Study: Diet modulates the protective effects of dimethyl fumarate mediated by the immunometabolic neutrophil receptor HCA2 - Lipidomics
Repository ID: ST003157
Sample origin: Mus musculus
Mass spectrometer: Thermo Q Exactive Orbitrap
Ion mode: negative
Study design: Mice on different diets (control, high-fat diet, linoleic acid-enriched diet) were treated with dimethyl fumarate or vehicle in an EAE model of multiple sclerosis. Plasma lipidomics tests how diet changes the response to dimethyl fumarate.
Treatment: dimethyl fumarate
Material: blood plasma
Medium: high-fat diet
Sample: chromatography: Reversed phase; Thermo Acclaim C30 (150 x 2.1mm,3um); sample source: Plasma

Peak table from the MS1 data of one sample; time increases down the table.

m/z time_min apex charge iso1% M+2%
901.546 6.75 8.8e4 1 55 -
1259.745 6.75 6.3e4 1 81 -
1512.782 6.75 6.0e4 - - -
922.562 6.75 5.5e4 1 84 -
1514.795 6.75 3.5e4 - - -
830.499 6.78 5.2e5 - - -
831.503 6.78 4.5e5 1 35 -
772.514 6.78 1.7e5 1 49 15
551.409 6.78 1.0e5 1 45 -
988.455 6.78 6.6e4 1 57 -
665.428 6.78 4.6e4 - - -
751.921 6.78 3.5e4 - - -
852.481 6.81 1.3e5 1 48 -
920.469 6.81 8.8e4 1 56 -
1056.444 6.81 4.6e4 1 58 -
869.575 6.81 4.4e4 - - -
837.491 6.81 4.1e4 - - -
819.567 6.81 4.1e4 - - -
846.588 6.81 3.9e4 - - -
769.504 6.84 2.3e5 1 44 -
1458.811 6.84 9.9e4 1 80 -
820.571 6.84 4.5e4 - - -
522.393 6.86 1.2e5 - - -
815.630 6.86 1.2e5 1 44 -
621.438 6.86 1.0e5 1 38 -
952.516 6.86 8.0e4 - - -
868.517 6.86 7.1e4 - - -
845.481 6.86 6.8e4 - - -
1005.502 6.86 5.6e4 - - -
1020.504 6.86 5.1e4 - - -
833.510 6.86 5.1e4 - - -
847.593 6.86 4.4e4 - - -
1184.697 6.86 3.6e4 - - -
787.522 6.90 7.0e5 - - -
816.540 6.90 5.6e5 1 55 15
855.509 6.90 5.3e5 1 47 -
923.498 6.90 4.6e5 1 43 -
991.485 6.90 3.8e5 1 44 -
843.519 6.90 2.8e5 1 61 13
1059.472 6.90 2.7e5 1 51 21
1127.460 6.90 1.7e5 1 52 -
818.498 6.90 1.5e5 - - -
1195.445 6.90 1.2e5 1 73 -
1532.832 6.90 1.2e5 1 79 -
884.529 6.90 1.1e5 1 54 -
1331.419 6.90 8.6e4 - - -
1263.434 6.90 7.8e4 1 85 -
756.518 6.90 7.3e4 - - -
935.508 6.90 7.3e4 1 32 63
1073.485 6.90 7.1e4 - - -
757.522 6.90 6.1e4 - - -
940.486 6.90 5.5e4 - - -
981.456 6.90 4.8e4 - - -
1277.447 6.90 4.5e4 - - -
1345.437 6.90 4.3e4 - - -
1076.458 6.90 4.2e4 - - -
446.376 6.90 3.7e4 - - -
604.461 6.94 3.6e5 1 38 -
1516.836 6.94 3.2e5 1 83 -
890.517 6.94 1.7e5 1 56 -
958.505 6.94 1.3e5 1 54 -
1026.492 6.94 1.1e5 - - -
763.562 6.94 8.8e4 - - -
1162.468 6.94 7.6e4 - - -
913.468 6.94 6.9e4 - - -
1399.406 6.94 6.1e4 - - -
660.461 6.94 5.2e4 - - -
1141.475 6.94 4.9e4 - - -
709.506 6.94 4.8e4 - - -
777.493 6.94 4.8e4 - - -
1049.442 6.94 4.7e4 - - -
1071.483 6.94 4.6e4 - - -
1008.473 6.94 4.3e4 - - -
1156.478 6.94 4.0e4 - - -
1472.827 6.98 5.3e5 1 89 -
832.539 6.98 4.2e5 1 47 -
762.508 6.98 1.6e5 1 43 -
900.526 6.98 1.4e5 - - -
867.520 6.98 7.3e4 - - -
866.556 6.98 7.2e4 - - -
1094.478 6.98 6.1e4 1 82 -
769.551 6.98 4.0e4 - - -
806.497 7.00 2.3e5 - - -
808.510 7.00 6.6e4 - - -
870.586 7.00 4.3e4 - - -
969.610 7.04 7.0e5 1 73 20
1254.763 7.04 3.8e5 1 67 26
1574.739 7.04 3.6e5 1 101 42
1189.755 7.04 3.0e5 1 80 -
652.456 7.04 2.5e5 - - -
1405.273 7.04 2.4e5 - - -
722.498 7.04 2.4e5 1 32 -
1227.747 7.04 2.4e5 1 93 60
1355.676 7.04 1.8e5 1 54 -
1237.775 7.04 1.5e5 1 103 -
1352.755 7.04 1.3e5 - - -
1281.800 7.04 1.2e5 - - -
1412.787 7.04 1.2e5 - - -
961.605 7.04 1.2e5 - - -
1354.678 7.04 1.0e5 - - -
925.505 7.04 9.4e4 - - -
1306.768 7.04 8.4e4 - - -
662.476 7.04 8.3e4 - - -
993.492 7.04 6.6e4 - - -
577.483 7.04 4.9e4 - - -
966.548 7.06 6.3e5 1 52 14
916.533 7.06 6.1e5 1 48 -
788.525 7.06 5.7e5 1 52 14
984.520 7.06 4.3e5 1 49 26
689.523 7.06 3.9e5 1 46 -
1034.536 7.06 3.1e5 1 56 18
1052.507 7.06 2.6e5 1 52 26
838.541 7.06 2.5e5 1 54 36
1131.750 7.06 2.4e5 - - -
1102.523 7.06 2.0e5 1 62 -
1120.495 7.06 1.9e5 1 48 -
1372.280 7.06 1.8e5 - - -
1486.954 7.06 1.7e5 - - -
1188.480 7.06 1.5e5 1 72 -
1170.510 7.06 1.3e5 - - -
592.435 7.06 1.3e5 1 43 -
872.545 7.06 1.2e5 - - -
1446.808 7.06 1.1e5 - - -
505.426 7.06 9.0e4 - - -
1256.467 7.06 8.1e4 - - -
1238.496 7.06 8.0e4 - - -
787.558 7.06 6.5e4 - - -
1521.773 7.06 6.3e4 - - -
532.445 7.06 5.8e4 - - -
344.004 7.06 5.7e4 - - -
974.491 7.06 5.6e4 - - -
378.153 7.06 5.6e4 - - -
1305.691 7.06 5.4e4 - - -
1446.099 7.11 3.6e5 1 72 -
619.480 7.11 3.3e5 - - -
819.518 7.11 3.3e5 1 52 -
842.556 7.11 3.0e5 1 36 16
2072.325 7.11 2.4e5 - - -
1651.069 7.11 2.1e5 - - -
759.567 7.11 2.0e5 1 45 -
803.508 7.11 2.0e5 1 39 33
1550.096 7.11 1.7e5 - - -
1289.448 7.11 1.4e5 - - -
1718.052 7.11 1.2e5 - - -
925.552 7.11 1.2e5 - - -
1753.056 7.11 1.1e5 - - -
1075.458 7.11 9.9e4 - - -
1822.044 7.11 9.9e4 - - -
862.561 7.11 8.8e4 - - -
1044.546 7.11 8.4e4 - - -
1617.081 7.11 8.3e4 1 139 -
792.539 7.11 7.6e4 - - -
953.505 7.11 7.0e4 - - -
1011.482 7.11 6.7e4 - - -
409.311 7.11 5.8e4 - - -
892.573 7.11 5.4e4 - - -
993.539 7.11 5.1e4 - - -
941.487 7.11 4.4e4 - - -
1017.500 7.16 6.3e5 1 48 15
1085.487 7.16 4.3e5 1 50 -
1514.087 7.16 2.9e5 1 97 -
1153.476 7.16 2.4e5 1 60 -
1582.074 7.16 2.3e5 1 104 55
735.522 7.16 1.7e5 1 72 25
762.540 7.16 1.6e5 - - -
939.484 7.16 1.4e5 - - -
871.497 7.16 1.3e5 - - -
789.576 7.16 1.2e5 1 63 -
1685.070 7.16 1.2e5 - - -
963.530 7.16 1.1e5 - - -
1099.503 7.16 7.8e4 - - -
1034.487 7.16 7.4e4 - - -
559.465 7.16 7.4e4 - - -
966.502 7.16 7.1e4 - - -
857.561 7.16 6.3e4 - - -
1167.701 7.20 7.0e5 1 64 30
1474.828 7.20 6.3e5 1 85 -
794.499 7.20 4.9e5 1 50 -
844.514 7.20 3.3e5 1 43 -
748.514 7.20 2.6e5 1 35 -
579.439 7.20 2.2e5 1 33 -
1542.814 7.20 1.6e5 1 62 -
1221.461 7.20 1.5e5 1 65 -
1235.687 7.20 1.5e5 1 64 -
1219.691 7.20 1.2e5 1 48 -
1303.676 7.20 1.1e5 1 52 -
1079.469 7.20 4.0e4 - - -
715.415 7.20 3.7e4 - - -
1151.706 7.25 5.3e5 1 62 23
1127.707 7.25 1.5e5 - - -
1081.699 7.25 1.2e5 - - -
862.486 7.25 7.4e4 - - -
1274.443 7.25 7.2e4 - - -
1568.069 7.25 7.0e4 - - -
1703.045 7.25 7.0e4 - - -
678.472 7.25 5.1e4 - - -
782.496 7.25 3.8e4 - - -
738.509 7.27 7.5e5 1 47 -
866.517 7.27 6.0e5 1 45 16
934.505 7.27 4.2e5 1 44 -
